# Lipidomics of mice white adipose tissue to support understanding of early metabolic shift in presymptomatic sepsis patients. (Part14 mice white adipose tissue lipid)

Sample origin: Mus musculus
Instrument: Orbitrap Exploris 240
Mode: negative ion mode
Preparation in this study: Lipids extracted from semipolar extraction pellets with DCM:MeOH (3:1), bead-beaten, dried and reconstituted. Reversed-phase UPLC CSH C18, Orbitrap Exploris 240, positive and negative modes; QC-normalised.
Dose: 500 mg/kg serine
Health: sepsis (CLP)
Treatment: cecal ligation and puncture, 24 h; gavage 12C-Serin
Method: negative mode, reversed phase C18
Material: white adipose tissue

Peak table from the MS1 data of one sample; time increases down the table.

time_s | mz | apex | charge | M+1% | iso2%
618 | 1072.168 | 2.8e5 | 1 | 101 | -
618 | 271.921 | 2.0e5 | - | - | -
618 | 1091.511 | 1.5e5 | - | - | -
619 | 1029.539 | 3.4e5 | - | - | -
619 | 924.149 | 1.4e5 | - | - | -
619 | 1096.524 | 2.4e5 | - | - | -
620 | 1142.154 | 2.4e5 | - | - | -
620 | 1061.138 | 1.5e5 | - | - | -
621 | 716.523 | 1.2e6 | 1 | 46 | 12
621 | 953.121 | 8.6e5 | 1 | 88 | 88
621 | 1088.153 | 2.2e5 | 1 | 105 | -
621 | 1062.140 | 1.8e5 | - | - | -
621 | 751.458 | 8.6e5 | 1 | 46 | -
621 | 935.111 | 3.8e5 | - | - | -
621 | 1063.137 | 2.2e5 | 1 | 63 | -
621 | 795.465 | 1.8e5 | 1 | 47 | -
621 | 802.127 | 1.4e5 | - | - | -
622 | 225.897 | 2.7e5 | - | - | -
622 | 1143.153 | 1.5e5 | 1 | 47 | -
623 | 747.484 | 4.3e5 | 1 | 47 | 18
623 | 1139.154 | 3.7e5 | 1 | 91 | 92
623 | 679.496 | 1.2e6 | 1 | 42 | 11
623 | 764.352 | 1.6e5 | 1 | 45 | -
624 | 760.353 | 9.5e5 | 1 | 47 | 72
624 | 754.320 | 6.2e5 | 1 | 41 | 17
624 | 856.606 | 5.2e5 | 1 | 57 | -
624 | 770.382 | 2.5e5 | - | - | -
624 | 696.487 | 1.5e5 | - | - | -
625 | 678.499 | 2.9e5 | - | - | -
625 | 763.354 | 2.6e5 | - | - | -
626 | 936.110 | 7.9e5 | 1 | 78 | 77
626 | 946.135 | 2.2e5 | 1 | 72 | 64
627 | 930.077 | 3.4e5 | 1 | 50 | -
627 | 926.080 | 6.6e5 | 1 | 62 | 87
627 | 917.185 | 6.5e5 | 1 | 70 | 68
627 | 943.185 | 1.8e5 | - | - | -
627 | 736.528 | 1.8e5 | - | - | -
628 | 979.158 | 1.6e5 | 1 | 76 | -
629 | 1006.124 | 5.0e5 | 1 | 86 | 79
629 | 998.082 | 4.4e5 | 1 | 61 | 46
629 | 997.083 | 4.3e5 | - | - | -
629 | 996.083 | 4.0e5 | - | - | -
629 | 903.152 | 4.0e5 | 1 | 72 | 59
629 | 922.078 | 4.0e5 | 1 | 87 | 104
629 | 988.044 | 3.6e5 | 1 | 68 | 57
629 | 1023.202 | 3.0e5 | 1 | 56 | -
629 | 986.046 | 2.9e5 | 1 | 91 | -
629 | 1085.128 | 8.4e5 | 1 | 105 | 102
629 | 932.108 | 4.2e5 | 1 | 84 | 81
629 | 971.201 | 1.6e5 | - | - | -
630 | 977.159 | 2.5e5 | 1 | 84 | -
630 | 945.182 | 2.4e5 | 1 | 59 | -
630 | 1183.128 | 2.2e5 | - | - | -
630 | 570.846 | 1.7e5 | - | - | -
630 | 1194.157 | 1.5e5 | - | - | -
630 | 995.079 | 1.4e5 | - | - | -
631 | 1123.176 | 2.2e5 | - | - | -
631 | 972.200 | 1.7e5 | - | - | -
631 | 891.194 | 1.7e5 | - | - | -
631 | 1164.201 | 1.6e5 | 1 | 68 | -
631 | 671.099 | 1.5e5 | - | - | -
631 | 861.184 | 1.4e5 | - | - | -
631 | 461.116 | 5.2e5 | - | - | -
631 | 1103.117 | 2.7e5 | - | - | -
631 | 889.196 | 2.5e5 | - | - | -
631 | 790.144 | 2.1e5 | - | - | -
632 | 1120.136 | 7.9e5 | - | - | -
632 | 1113.149 | 3.1e5 | - | - | -
632 | 1112.096 | 2.0e5 | - | - | -
632 | 791.143 | 1.9e5 | - | - | -
632 | 1068.222 | 1.6e5 | - | - | -
633 | 727.107 | 5.5e5 | 1 | 73 | 67
633 | 1101.213 | 4.7e5 | - | - | -
633 | 1022.210 | 3.8e5 | - | - | -
633 | 1122.178 | 2.2e5 | - | - | -
633 | 1169.116 | 1.7e5 | - | - | -
633 | 1079.172 | 3.4e5 | 1 | 106 | -
633 | 902.513 | 2.2e5 | - | - | -
633 | 1177.154 | 2.1e5 | - | - | -
633 | 227.495 | 1.6e5 | - | - | -
634 | 789.612 | 2.2e5 | 1 | 70 | -
634 | 1045.175 | 1.7e5 | - | - | -
634 | 1046.240 | 8.5e5 | - | - | -
634 | 203.074 | 4.4e5 | - | - | -
634 | 1070.144 | 3.5e5 | - | - | -
634 | 1139.232 | 3.0e5 | - | - | -
634 | 507.121 | 2.4e5 | - | - | -
634 | 1145.199 | 2.3e5 | 1 | 81 | 89
634 | 462.116 | 2.3e5 | - | - | -
634 | 951.143 | 2.0e5 | 1 | 88 | -
634 | 804.197 | 1.8e5 | - | - | -
634 | 1153.127 | 1.7e5 | - | - | -
634 | 1059.232 | 1.7e5 | - | - | -
634 | 320.886 | 1.6e5 | - | - | -
634 | 1130.178 | 1.5e5 | - | - | -
635 | 241.056 | 1.3e6 | - | - | -
635 | 225.025 | 1.1e6 | - | - | -
635 | 203.087 | 9.9e5 | - | - | -
635 | 1167.121 | 4.5e5 | - | - | -
635 | 1174.151 | 4.1e5 | 1 | 96 | -
635 | 1026.108 | 3.2e5 | - | - | -
635 | 729.177 | 2.7e5 | 1 | 60 | -
635 | 805.194 | 2.4e5 | - | - | -
635 | 1115.220 | 2.0e5 | - | - | -
635 | 1108.173 | 1.9e5 | 1 | 85 | 85
635 | 256.567 | 1.4e5 | - | - | -
636 | 1142.084 | 6.7e5 | 1 | 90 | 87
636 | 789.144 | 3.2e5 | - | - | -
636 | 201.071 | 3.1e5 | - | - | -
636 | 299.044 | 2.8e5 | - | - | -
636 | 1026.439 | 2.5e5 | - | - | -
636 | 1133.126 | 2.1e5 | - | - | -
636 | 227.491 | 1.9e5 | - | - | -
636 | 1104.034 | 1.7e5 | - | - | -
636 | 743.542 | 8.9e5 | - | - | -
636 | 1121.135 | 4.5e5 | 1 | 40 | -
636 | 1112.147 | 3.7e5 | - | - | -
636 | 1071.143 | 3.6e5 | 1 | 78 | 53
636 | 1050.252 | 3.5e5 | - | - | -
636 | 1131.121 | 2.8e5 | - | - | -
636 | 1140.227 | 2.8e5 | 1 | 61 | -
636 | 1192.154 | 2.6e5 | 1 | 92 | -
636 | 803.196 | 2.5e5 | - | - | -
636 | 1151.124 | 1.7e5 | 1 | 80 | -
637 | 834.526 | 7.1e5 | - | - | -
637 | 1033.246 | 5.5e5 | - | - | -
637 | 896.496 | 4.5e5 | 1 | 59 | -
637 | 1055.246 | 4.2e5 | 1 | 51 | -
637 | 1102.116 | 2.8e5 | - | - | -
637 | 1182.126 | 2.4e5 | - | - | -
637 | 1138.240 | 2.3e5 | - | - | -
637 | 951.233 | 2.2e5 | - | - | -
637 | 1043.174 | 1.9e5 | - | - | -
637 | 903.517 | 1.6e5 | - | - | -
638 | 1047.239 | 4.7e5 | 1 | 47 | -
638 | 298.047 | 4.3e5 | - | - | -
638 | 1069.143 | 3.4e5 | - | - | -
638 | 1184.126 | 2.9e5 | - | - | -
638 | 953.128 | 2.5e5 | - | - | -
638 | 1147.085 | 2.2e5 | - | - | -
638 | 1138.144 | 2.0e5 | - | - | -
638 | 1060.233 | 1.7e5 | 1 | 84 | -
638 | 872.496 | 1.5e5 | - | - | -
638 | 1168.118 | 3.6e5 | - | - | -
638 | 1176.152 | 3.3e5 | - | - | -
639 | 1141.083 | 3.0e5 | - | - | -
639 | 1137.246 | 2.4e5 | - | - | -
639 | 1069.216 | 2.2e5 | 1 | 97 | -
639 | 1102.211 | 1.6e5 | - | - | -
639 | 898.578 | 1.5e5 | - | - | -
639 | 1034.244 | 1.4e5 | - | - | -
640 | 595.100 | 9.1e5 | 1 | 42 | 32
640 | 1164.122 | 5.2e5 | 1 | 94 | 105
640 | 835.529 | 3.8e5 | - | - | -
640 | 964.484 | 2.3e5 | 1 | 54 | -
640 | 1123.176 | 1.9e5 | - | - | -
640 | 1185.126 | 1.8e5 | 1 | 67 | -
640 | 744.545 | 2.3e5 | - | - | -
640 | 956.121 | 1.6e5 | - | - | -
640 | 502.859 | 1.6e5 | - | - | -
641 | 810.526 | 1.8e5 | - | - | -
641 | 977.156 | 1.5e5 | - | - | -
642 | 1130.113 | 2.5e5 | - | - | -
642 | 641.107 | 2.3e5 | - | - | -
642 | 1132.122 | 2.0e5 | - | - | -
644 | 1129.111 | 3.3e5 | - | - | -
644 | 1013.199 | 2.0e5 | 1 | 69 | -
644 | 1112.101 | 2.0e5 | - | - | -
644 | 879.126 | 1.4e5 | 1 | 42 | -
644 | 803.105 | 2.1e5 | 1 | 79 | 73
644 | 969.191 | 2.1e5 | 1 | 58 | -
644 | 996.085 | 1.6e5 | 1 | 75 | 96
645 | 792.552 | 2.8e5 | 1 | 45 | -
645 | 988.046 | 1.7e5 | 1 | 70 | 62
645 | 893.157 | 6.7e5 | 1 | 82 | 76
645 | 967.194 | 5.6e5 | - | - | -
645 | 1012.200 | 2.1e5 | - | - | -
646 | 876.145 | 2.4e5 | - | - | -
647 | 1146.086 | 2.7e5 | 1 | 96 | 82
648 | 1138.063 | 4.5e5 | 1 | 65 | -
648 | 1140.080 | 3.5e5 | - | - | -
648 | 1136.064 | 2.8e5 | 1 | 101 | -
648 | 352.854 | 1.7e5 | - | - | -
648 | 1066.091 | 1.5e5 | 1 | 96 | 81
648 | 219.892 | 1.4e5 | - | - | -
651 | 341.049 | 2.3e5 | - | - | -
651 | 303.939 | 1.6e5 | - | - | -
655 | 750.325 | 1.6e5 | 1 | 38 | 88
655 | 1093.239 | 2.8e5 | 1 | 83 | -
655 | 231.917 | 1.9e5 | - | - | -
656 | 271.921 | 1.5e5 | - | - | -
657 | 722.502 | 2.4e5 | - | - | -
658 | 225.897 | 3.2e5 | - | - | -
659 | 746.137 | 2.9e5 | 1 | 48 | -
659 | 801.126 | 3.9e5 | 1 | 76 | 57
659 | 494.106 | 1.6e5 | 1 | 32 | -
659 | 935.111 | 1.5e5 | - | - | -
660 | 743.139 | 1.1e6 | 1 | 70 | 60
660 | 1132.134 | 6.9e5 | - | - | -
660 | 891.176 | 5.1e5 | - | - | -
660 | 892.177 | 4.8e5 | - | - | -
660 | 774.502 | 3.5e5 | - | - | -
661 | 777.344 | 1.1e6 | - | - | -
661 | 704.515 | 6.1e5 | - | - | -
661 | 796.398 | 4.0e5 | 1 | 51 | 39
661 | 239.949 | 3.7e5 | - | - | -
661 | 790.367 | 2.5e5 | - | - | -
661 | 799.347 | 2.2e5 | 1 | 53 | 79
661 | 715.423 | 1.8e5 | 1 | 62 | -
661 | 936.112 | 1.5e5 | 1 | 69 | 53
661 | 772.502 | 2.0e5 | - | - | -
661 | 821.481 | 1.9e5 | - | - | -
662 | 777.473 | 8.8e5 | 1 | 43 | 15
662 | 773.499 | 7.8e5 | - | - | -
662 | 1133.132 | 7.3e5 | 1 | 60 | 41
662 | 1131.133 | 7.0e5 | - | - | -
662 | 421.226 | 1.4e5 | - | - | -
663 | 780.336 | 8.3e5 | 1 | 43 | -
663 | 210.950 | 4.5e5 | - | - | -
663 | 940.483 | 2.8e5 | 1 | 43 | -
663 | 1085.128 | 2.3e5 | 1 | 91 | 92
663 | 749.479 | 1.4e5 | 1 | 50 | -
663 | 953.122 | 8.1e5 | 1 | 92 | 93
663 | 810.526 | 6.5e5 | 1 | 43 | 14
663 | 872.496 | 3.9e5 | 1 | 44 | 19
663 | 256.955 | 3.8e5 | - | - | -
663 | 221.025 | 3.5e5 | 1 | 10 | -
663 | 229.874 | 2.3e5 | - | - | -
663 | 878.513 | 1.7e5 | 1 | 57 | -
663 | 830.377 | 1.4e5 | - | - | -
664 | 1071.167 | 1.2e6 | 1 | 100 | 91
664 | 789.370 | 4.6e5 | - | - | -
664 | 695.483 | 2.0e5 | - | - | -
664 | 820.347 | 1.6e5 | - | - | -
664 | 774.346 | 1.6e5 | 1 | 41 | -
664 | 491.359 | 1.6e5 | - | - | -
665 | 492.109 | 2.0e5 | 1 | 27 | -
665 | 822.345 | 1.7e5 | - | - | -
665 | 207.976 | 1.4e5 | - | - | -
665 | 818.591 | 1.4e5 | 1 | 57 | -
667 | 856.606 | 4.1e5 | 1 | 52 | 15
667 | 493.242 | 2.8e5 | 1 | 28 | -
667 | 502.138 | 2.6e5 | - | - | -
667 | 1088.159 | 1.7e5 | 1 | 93 | 90
667 | 1063.136 | 1.5e5 | 1 | 70 | -
667 | 1062.138 | 1.4e5 | - | - | -
667 | 215.868 | 4.6e5 | - | - | -
667 | 1139.154 | 3.2e5 | 1 | 97 | 92
667 | 512.166 | 1.5e5 | - | - | -
668 | 299.002 | 2.2e5 | - | - | -
669 | 219.845 | 7.6e5 | - | - | -
669 | 750.544 | 3.9e5 | 1 | 48 | 13
669 | 255.822 | 1.8e5 | - | - | -
669 | 221.842 | 5.2e5 | - | - | -
670 | 768.554 | 1.5e5 | 1 | 53 | -
671 | 774.544 | 7.8e5 | 1 | 47 | -
671 | 217.866 | 3.0e5 | - | - | -
671 | 229.921 | 2.7e5 | - | - | -
676 | 1198.030 | 3.3e5 | - | - | -
677 | 1196.031 | 2.0e5 | 1 | 108 | -
678 | 1199.030 | 2.4e5 | 1 | 96 | -
685 | 1073.167 | 2.1e5 | 1 | 65 | -
685 | 844.607 | 2.1e5 | 1 | 49 | 19
689 | 1013.128 | 2.1e5 | 1 | 50 | 31
691 | 996.077 | 1.2e6 | 1 | 78 | 96
691 | 743.139 | 1.2e6 | 1 | 71 | 58
691 | 977.152 | 8.9e5 | 1 | 83 | 68
691 | 978.018 | 7.2e5 | 1 | 64 | 69
691 | 976.020 | 4.2e5 | 1 | 85 | -
691 | 1012.128 | 3.2e5 | - | - | -
691 | 1010.128 | 2.8e5 | 1 | 80 | -
691 | 861.184 | 1.7e5 | 1 | 79 | 67
691 | 1006.105 | 3.1e5 | 1 | 78 | 72
691 | 1002.100 | 2.2e5 | 1 | 64 | 58
691 | 949.157 | 2.0e5 | 1 | 84 | 73
696 | 738.325 | 2.1e5 | 1 | 40 | 90
703 | 207.837 | 6.1e5 | - | - | -
703 | 205.840 | 6.1e5 | - | - | -
711 | 845.610 | 2.4e5 | - | - | -
711 | 700.528 | 7.1e5 | - | - | -
713 | 1028.160 | 4.0e5 | 1 | 56 | 28
713 | 701.532 | 3.3e5 | 1 | 25 | -
713 | 1198.030 | 2.4e5 | 1 | 89 | -
713 | 1196.031 | 1.7e5 | 1 | 89 | -
713 | 221.889 | 1.6e5 | - | - | -
714 | 844.607 | 4.7e5 | - | - | -
715 | 768.554 | 2.2e5 | 1 | 43 | 14
715 | 209.834 | 2.0e5 | - | - | -
715 | 1200.029 | 1.7e5 | - | - | -
718 | 766.338 | 2.0e5 | 1 | 45 | 40
719 | 764.340 | 2.0e5 | - | - | -
724 | 219.892 | 1.5e5 | - | - | -
725 | 818.531 | 1.4e5 | 1 | 48 | -
730 | 303.939 | 2.0e5 | - | - | -
730 | 1111.125 | 2.0e5 | 1 | 85 | -
731 | 803.628 | 6.6e5 | 1 | 51 | 14
731 | 1003.170 | 2.8e5 | 1 | 76 | 51
731 | 726.544 | 1.6e5 | 1 | 50 | -
732 | 1011.200 | 1.2e6 | 1 | 101 | 84
732 | 1102.088 | 6.3e5 | 1 | 72 | 50
732 | 1100.090 | 5.4e5 | 1 | 99 | -
732 | 1079.188 | 4.4e5 | 1 | 85 | 87
732 | 965.195 | 4.1e5 | 1 | 83 | 78
732 | 1137.066 | 3.4e5 | - | - | -
732 | 1127.169 | 3.0e5 | 1 | 99 | 92
732 | 893.155 | 2.9e5 | 1 | 78 | 78
732 | 700.310 | 2.5e5 | 1 | 37 | 101
732 | 1110.122 | 2.1e5 | - | - | -
732 | 1130.031 | 1.6e5 | 1 | 59 | 42
733 | 1138.064 | 5.9e5 | 1 | 70 | 55
733 | 1092.058 | 4.3e5 | 1 | 77 | 69
733 | 1028.185 | 3.4e5 | 1 | 83 | 83
733 | 1090.060 | 3.0e5 | 1 | 97 | -
733 | 1001.171 | 2.5e5 | 1 | 87 | -
733 | 341.049 | 2.2e5 | - | - | -
733 | 1128.036 | 2.0e5 | - | - | -
733 | 776.559 | 2.0e5 | 1 | 44 | -
734 | 953.122 | 1.5e5 | 1 | 80 | 72
734 | 1016.197 | 1.5e5 | 1 | 59 | -
735 | 1136.065 | 3.8e5 | - | - | -
735 | 1062.066 | 1.6e5 | 1 | 72 | -
735 | 1129.037 | 1.5e5 | - | - | -
739 | 806.591 | 4.4e5 | 1 | 49 | -
739 | 1025.161 | 8.4e5 | 1 | 97 | 96
740 | 1198.029 | 2.5e5 | 1 | 85 | 71
740 | 1196.031 | 1.8e5 | 1 | 87 | -
744 | 1242.075 | 1.5e5 | - | - | -
753 | 726.325 | 7.7e5 | 1 | 43 | 97
753 | 738.351 | 2.5e5 | - | - | -
754 | 730.320 | 2.7e5 | 1 | 40 | 19
754 | 737.357 | 1.5e5 | - | - | -
756 | 723.484 | 1.4e5 | 1 | 44 | -
756 | 1042.135 | 1.4e5 | 1 | 95 | -
757 | 1008.236 | 1.7e5 | - | - | -
757 | 1104.139 | 1.7e5 | 1 | 86 | 109
757 | 1061.143 | 1.6e5 | - | - | -
757 | 1096.106 | 1.5e5 | - | - | -
758 | 1037.096 | 8.5e5 | 1 | 89 | 54
758 | 1034.097 | 7.7e5 | 1 | 84 | -
758 | 1064.187 | 6.3e5 | 1 | 86 | 72
758 | 736.354 | 3.7e5 | - | - | -
758 | 727.547 | 2.0e5 | 1 | 30 | -
758 | 1069.131 | 1.6e5 | 1 | 76 | -
758 | 963.269 | 1.5e5 | 1 | 79 | 78
758 | 655.496 | 3.1e5 | 1 | 42 | -
758 | 1068.200 | 2.6e5 | 1 | 63 | 89
758 | 1139.152 | 2.5e5 | - | - | -
759 | 1025.161 | 8.9e5 | 1 | 95 | 97
759 | 1007.235 | 2.0e5 | - | - | -
759 | 1009.234 | 1.7e5 | 1 | 66 | -
760 | 1060.157 | 2.4e5 | - | - | -
760 | 1170.082 | 1.5e5 | - | - | -
760 | 1172.082 | 1.4e5 | - | - | -
760 | 1036.096 | 1.1e6 | - | - | -
760 | 1038.230 | 1.0e6 | 1 | 50 | -
760 | 726.544 | 3.8e5 | - | - | -
760 | 1067.191 | 2.6e5 | - | - | -
760 | 1160.054 | 2.3e5 | - | - | -
760 | 1041.089 | 1.5e5 | - | - | -
760 | 1107.136 | 1.5e5 | - | - | -
761 | 1162.052 | 2.6e5 | - | - | -
761 | 901.597 | 1.5e5 | - | - | -
762 | 855.659 | 7.2e5 | 1 | 53 | 16
762 | 1141.148 | 2.4e5 | 1 | 70 | 59
762 | 1161.054 | 2.3e5 | - | - | -
762 | 962.564 | 1.6e5 | - | - | -
763 | 900.594 | 3.1e5 | - | - | -
763 | 1053.170 | 2.3e5 | - | - | -
763 | 1163.052 | 2.2e5 | - | - | -
764 | 756.554 | 1.6e5 | 1 | 43 | -
765 | 1052.170 | 2.4e5 | - | - | -
766 | 1064.066 | 2.5e5 | 1 | 52 | 32
766 | 1072.094 | 2.4e5 | 1 | 63 | 47
766 | 1070.093 | 2.0e5 | 1 | 106 | -
767 | 829.644 | 2.7e5 | 1 | 58 | 23
767 | 1060.067 | 3.0e5 | 1 | 77 | -
767 | 1051.176 | 2.0e5 | - | - | -
768 | 1062.066 | 3.6e5 | 1 | 71 | -
769 | 1097.053 | 1.5e5 | - | - | -
770 | 1090.060 | 1.1e6 | 1 | 89 | -
772 | 1085.171 | 3.0e5 | - | - | -
773 | 1107.084 | 1.5e5 | - | - | -
777 | 794.570 | 2.8e5 | - | - | -
777 | 682.515 | 2.4e5 | 1 | 39 | -
779 | 756.336 | 5.6e5 | - | - | -
779 | 795.573 | 1.4e5 | 1 | 38 | -
779 | 257.819 | 1.8e5 | - | - | -
780 | 749.499 | 2.1e5 | - | - | -
781 | 1179.175 | 1.5e5 | - | - | -
781 | 263.889 | 2.0e5 | - | - | -
781 | 504.135 | 1.7e5 | - | - | -
782 | 261.892 | 2.7e5 | - | - | -
783 | 1057.224 | 2.1e5 | 1 | 93 | 92
783 | 610.541 | 3.5e5 | - | - | -
783 | 1127.171 | 1.8e5 | 1 | 63 | -
784 | 600.512 | 1.6e5 | - | - | -
784 | 1055.092 | 2.3e5 | - | - | -
785 | 1110.117 | 1.3e6 | 1 | 95 | 92
785 | 1092.058 | 1.2e6 | 1 | 80 | 58
785 | 1090.060 | 9.3e5 | 1 | 98 | -
